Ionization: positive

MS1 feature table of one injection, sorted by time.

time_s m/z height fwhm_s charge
131 241.156 1.3e1 4 -
131 148.067 8.1e0 3 -
131 157.046 3.0e0 5 -
132 114.972 1.2e1 7 -
132 158.004 1.3e1 3 -
133 147.082 6.1e0 5 -
134 150.058 2.0e1 5 -
134 189.125 1.3e1 3 -
134 269.116 1.9e1 4 -
134 202.961 8.5e0 4 -
134 127.037 7.1e0 4 -
135 120.082 8.1e0 6 -
135 306.050 2.6e1 4 -
135 151.096 1.8e1 3 -
135 355.154 1.7e1 4 -
136 130.970 3.7e1 6 -
136 491.205 1.5e1 3 -
136 117.936 9.1e0 3 -
137 323.083 8.1e0 5 -
137 140.955 5.1e0 3 -
138 113.968 4.7e1 4 -
138 181.065 2.6e1 2 -
138 121.029 9.1e0 4 -
138 638.190 9.1e0 3 -
138 130.049 6.6e0 5 -
139 540.150 6.1e0 5 -
139 110.015 5.1e0 10 -
140 189.128 3.2e1 3 -
140 308.121 4.1e0 3 -
140 283.130 3.3e1 3 -
140 322.089 6.1e0 3 -
140 483.211 5.1e0 4 -
141 243.054 1.4e1 5 -
141 126.962 5.1e0 5 -
141 171.996 5.1e0 3 -
141 320.159 4.1e0 4 -
141 242.896 3.0e0 4 -
141 165.069 3.0e0 4 -
142 186.961 2.6e1 8 -
142 127.070 1.0e1 4 -
142 130.021 6.1e0 4 -
142 136.060 3.0e0 5 -
143 271.086 1.9e1 6 -
143 215.142 1.8e1 4 -
143 482.206 7.1e0 2 -
144 145.935 1.7e1 3 -
145 328.195 9.1e0 3 -
145 376.172 8.1e0 4 -
145 182.984 7.1e0 5 -
145 163.944 3.0e0 5 -
146 138.059 1.9e1 3 -
146 171.056 5.1e0 4 -
147 185.979 4.1e0 4 -
147 169.057 1.1e1 4 -
147 171.062 4.1e0 4 -
147 148.061 4.1e0 2 -
147 187.959 3.0e0 4 -
148 156.966 6.1e0 6 -
148 140.996 5.1e0 2 -
148 118.087 9.1e0 3 -
148 100.509 8.1e0 4 -
148 160.968 4.1e0 3 -
149 443.169 2.4e1 4 -
149 186.956 2.1e1 4 -
149 111.987 7.1e0 4 -
150 143.131 3.0e0 3 -
150 129.952 6.1e0 6 -
150 142.986 3.0e0 6 -
152 319.140 1.1e1 3 -
153 107.052 1.4e1 4 -
153 102.097 5.1e0 6 -
153 273.171 3.0e0 4 -
154 454.127 3.0e0 3 -
155 184.978 9.3e0 4 -
155 171.023 6.1e0 4 -
156 452.163 2.1e1 4 -
156 182.987 6.5e0 5 -
156 369.098 1.4e1 4 -
156 333.197 7.1e0 3 -
156 202.950 5.1e0 4 -
156 424.177 3.0e0 5 -
156 445.198 3.0e0 4 -
157 295.136 2.7e1 3 -
157 158.002 1.5e1 8 -
158 332.183 2.2e1 4 -
158 114.972 1.0e1 3 -
158 317.198 1.6e1 4 -
158 308.104 1.4e1 3 -
158 344.199 6.1e0 5 -
159 371.015 3.0e1 3 -
159 483.194 1.7e1 3 -
159 217.106 1.7e1 4 -
159 157.134 1.2e1 4 -
159 195.124 2.4e1 2 -
159 137.024 1.4e1 4 -
159 319.167 4.2e0 4 -
159 171.982 4.1e0 3 -
160 114.976 1.5e1 4 -
160 145.932 1.3e1 9 -
160 484.202 1.2e1 4 -
